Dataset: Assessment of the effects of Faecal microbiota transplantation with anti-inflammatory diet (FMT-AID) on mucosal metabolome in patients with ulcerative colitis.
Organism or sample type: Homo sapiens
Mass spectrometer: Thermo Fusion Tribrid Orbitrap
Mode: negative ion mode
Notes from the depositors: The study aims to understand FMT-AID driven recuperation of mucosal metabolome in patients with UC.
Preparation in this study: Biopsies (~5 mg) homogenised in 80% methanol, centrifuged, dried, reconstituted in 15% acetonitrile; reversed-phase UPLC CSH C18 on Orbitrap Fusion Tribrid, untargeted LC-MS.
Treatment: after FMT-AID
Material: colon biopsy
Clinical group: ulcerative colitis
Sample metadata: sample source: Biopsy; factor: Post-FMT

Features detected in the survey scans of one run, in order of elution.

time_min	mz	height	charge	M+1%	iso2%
0.79	175.0419	1.1e5	-	-	-
0.79	243.0391	1.0e5	-	-	-
0.79	163.0055	1.0e5	-	-	-
0.79	294.0833	8.6e4	-	-	-
0.79	320.1105	8.1e4	-	-	-
0.79	122.9660	7.4e4	-	-	-
0.79	272.0657	6.0e4	-	-	-
0.82	164.9570	2.3e5	-	-	-
0.82	149.0454	2.2e5	-	-	-
0.82	429.0590	2.1e5	-	-	-
0.82	327.0105	1.8e5	-	-	-
0.82	280.0361	1.3e5	-	-	-
0.82	323.0415	1.2e5	-	-	-
0.82	305.0307	9.8e4	-	-	-
0.82	304.0342	7.6e4	-	-	-
0.82	428.0583	6.6e4	-	-	-
0.82	331.1265	6.1e4	-	-	-
0.82	139.9802	6.0e4	-	-	-
0.84	523.0586	1.8e5	-	-	-
0.84	539.1398	1.6e5	-	-	-
0.84	193.0355	1.6e5	-	-	-
0.84	392.0608	1.5e5	-	-	-
0.84	105.0192	1.5e5	-	-	-
0.84	400.0423	1.4e5	-	-	-
0.84	258.0389	1.1e5	-	-	-
0.84	232.9026	9.5e4	-	-	-
0.84	394.9557	8.7e4	-	-	-
0.84	207.0683	6.1e4	-	-	-
0.84	284.0450	4.1e4	-	-	-
0.84	302.0650	3.8e4	-	-	-
0.87	336.0619	2.3e5	-	-	-
0.87	356.9921	1.9e5	-	-	-
0.87	243.0094	1.6e5	-	-	-
0.87	233.0070	1.4e5	-	-	-
0.87	134.8648	1.3e5	-	-	-
0.87	301.0449	1.3e5	-	-	-
0.87	364.9859	1.2e5	-	-	-
0.87	145.0142	9.6e4	-	-	-
0.87	96.9716	9.5e4	-	-	-
0.87	582.0756	9.4e4	-	-	-
0.87	259.0334	8.8e4	-	-	-
0.87	254.0160	8.6e4	-	-	-
0.87	534.1352	8.5e4	-	-	-
0.87	136.8631	6.2e4	-	-	-
0.87	205.0356	6.0e4	-	-	-
0.87	296.9832	5.5e4	-	-	-
0.90	259.0146	1.7e5	-	-	-
0.90	365.0496	1.5e5	-	-	-
0.90	199.7989	1.2e5	-	-	-
0.90	199.7995	1.1e5	-	-	-
0.90	518.1375	7.4e4	-	-	-
0.90	170.9022	6.4e4	-	-	-
0.90	330.8799	6.4e4	-	-	-
0.90	314.9936	6.1e4	-	-	-
0.90	303.0495	5.7e4	-	-	-
0.90	268.0499	5.6e4	-	-	-
0.90	482.0152	5.0e4	-	-	-
0.90	492.9332	5.0e4	-	-	-
0.90	459.1001	4.8e4	-	-	-
0.90	272.0544	4.1e4	-	-	-
0.90	191.0148	3.3e4	-	-	-
0.90	186.8658	3.2e4	-	-	-
0.93	342.0715	2.1e5	-	-	-
0.93	198.9177	2.0e5	-	-	-
0.93	500.1270	1.4e5	-	-	-
0.93	462.9630	9.1e4	-	-	-
0.93	223.8490	8.8e4	-	-	-
0.93	221.8519	8.8e4	-	-	-
0.93	439.0503	8.0e4	-	-	-
0.93	527.1031	7.7e4	-	-	-
0.93	252.9055	6.3e4	-	-	-
0.93	398.8871	6.1e4	-	-	-
0.93	259.0118	5.9e4	-	-	-
0.93	259.0358	5.0e4	-	-	-
0.93	310.9792	4.9e4	-	-	-
0.93	83.0137	4.9e4	-	-	-
0.93	499.0721	3.8e4	-	-	-
0.93	527.0390	3.6e4	-	-	-
0.93	247.0042	3.6e4	-	-	-
0.93	259.0078	2.9e4	-	-	-
0.96	116.0717	1.9e5	-	-	-
0.96	259.0310	1.7e5	-	-	-
0.96	288.9880	1.5e5	-	-	-
0.96	245.0073	1.4e5	-	-	-
0.96	361.0186	1.4e5	-	-	-
0.96	421.0398	1.3e5	-	-	-
0.96	96.9712	1.3e5	-	-	-
0.96	85.0294	1.2e5	-	-	-
0.96	427.0546	1.2e5	-	-	-
0.96	163.0248	1.1e5	-	-	-
0.96	379.0291	1.0e5	-	-	-
0.96	304.1156	1.0e5	-	-	-
0.96	326.0655	8.0e4	-	-	-
0.96	369.0001	7.4e4	-	-	-
0.96	112.9880	6.8e4	-	-	-
0.96	440.0481	5.9e4	-	-	-
0.96	170.8481	5.8e4	-	-	-
0.96	336.8881	5.4e4	-	-	-
0.96	386.9275	4.1e4	-	-	-
0.96	538.0255	3.8e4	-	-	-
0.96	177.8367	3.7e4	-	-	-
0.96	408.9930	3.5e4	-	-	-
0.96	357.9938	3.2e4	-	-	-
0.96	379.9857	3.0e4	-	-	-
0.96	176.9403	2.9e4	-	-	-
0.99	253.0503	1.4e5	-	-	-
0.99	386.9745	1.4e5	-	-	-
0.99	409.0443	1.3e5	-	-	-
0.99	290.0887	1.2e5	-	-	-
0.99	175.8398	1.1e5	-	-	-
0.99	254.9917	9.9e4	-	-	-
0.99	284.8432	8.9e4	-	-	-
0.99	433.0400	7.2e4	-	-	-
0.99	478.0979	6.1e4	-	-	-
0.99	237.0255	5.6e4	-	-	-
0.99	357.0114	5.2e4	-	-	-
0.99	431.0371	4.8e4	-	-	-
0.99	538.1190	4.7e4	-	-	-
0.99	308.9562	4.3e4	-	-	-
0.99	152.0024	4.2e4	-	-	-
0.99	446.8965	3.7e4	-	-	-
0.99	368.9635	3.7e4	-	-	-
0.99	382.0321	3.5e4	-	-	-
0.99	408.0476	3.5e4	-	-	-
0.99	598.1407	3.0e4	-	-	-
1.02	325.0418	2.2e5	-	-	-
1.02	504.0537	1.6e5	-	-	-
1.02	370.9794	1.3e5	-	-	-
1.02	173.8428	1.1e5	-	-	-
1.02	98.9738	9.5e4	-	-	-
1.02	406.0675	9.1e4	-	-	-
1.02	736.9902	6.8e4	-	-	-
1.02	666.1073	6.3e4	-	-	-
1.02	391.0341	5.4e4	-	-	-
1.02	222.8424	5.0e4	-	-	-
1.02	481.0611	4.6e4	-	-	-
1.02	390.0816	3.4e4	-	-	-
1.02	224.8396	3.1e4	-	-	-
1.02	526.0348	2.9e4	-	-	-
1.02	259.0391	2.6e4	-	-	-
1.05	290.0369	1.2e5	1	29	-
1.05	207.0146	9.1e4	-	-	-
1.05	593.0907	7.0e4	-	-	-
1.05	236.0237	5.2e4	-	-	-
1.05	257.0074	5.2e4	-	-	-
1.05	177.0404	5.1e4	-	-	-
1.05	172.8448	4.5e4	-	-	-
1.05	602.0309	4.2e4	-	-	-
1.05	408.9563	4.2e4	-	-	-
1.05	445.0877	4.1e4	-	-	-
1.05	341.0399	3.1e4	-	-	-
1.08	364.9453	2.0e5	-	-	-
1.08	552.9544	1.9e5	-	-	-
1.08	390.9012	1.8e5	-	-	-
1.08	257.8796	1.5e5	-	-	-
1.08	261.8056	1.2e5	-	-	-
1.08	388.0659	1.2e5	-	-	-
1.08	133.0169	1.1e5	-	-	-
1.08	196.9507	1.1e5	-	-	-
1.08	243.0627	1.1e5	-	-	-
1.08	639.0129	1.0e5	-	-	-
1.08	245.8105	8.8e4	-	-	-
1.08	471.0433	8.5e4	-	-	-
1.08	343.0525	8.0e4	-	-	-
1.08	154.9751	7.5e4	-	-	-
1.08	510.8603	7.3e4	-	-	-
1.08	321.8091	7.3e4	-	-	-
1.08	350.0421	7.3e4	-	-	-
1.08	350.9509	6.4e4	-	-	-
1.08	505.0741	6.3e4	-	-	-
1.08	238.9773	6.3e4	-	-	-
1.08	343.0208	6.2e4	-	-	-
1.08	332.0314	6.1e4	-	-	-
1.08	399.0220	6.0e4	-	-	-
1.08	321.0234	5.3e4	-	-	-
1.08	332.1105	5.1e4	-	-	-
1.08	587.0201	5.1e4	-	-	-
1.08	442.1210	5.0e4	-	-	-
1.08	423.0551	5.0e4	-	-	-
1.08	366.0273	4.8e4	-	-	-
1.08	599.0203	4.7e4	-	-	-
1.08	271.8276	4.6e4	-	-	-
1.08	396.8882	4.5e4	-	-	-
1.08	273.8241	4.5e4	-	-	-
1.08	436.9668	3.6e4	-	-	-
1.08	543.8658	3.6e4	-	-	-
1.08	550.1192	2.6e4	-	-	-
1.11	252.9736	1.9e5	-	-	-
1.11	151.8741	1.5e5	-	-	-
1.11	319.0442	1.3e5	-	-	-
1.11	303.0129	1.3e5	-	-	-
1.11	484.9880	9.3e4	-	-	-
1.11	259.8763	9.1e4	-	-	-
1.11	158.9254	8.5e4	-	-	-
1.11	153.8704	8.3e4	-	-	-
1.11	715.0080	8.3e4	-	-	-
1.11	159.0106	8.2e4	-	-	-
1.11	232.9398	7.9e4	-	-	-
1.11	447.0320	6.8e4	-	-	-
1.11	194.9012	6.4e4	-	-	-
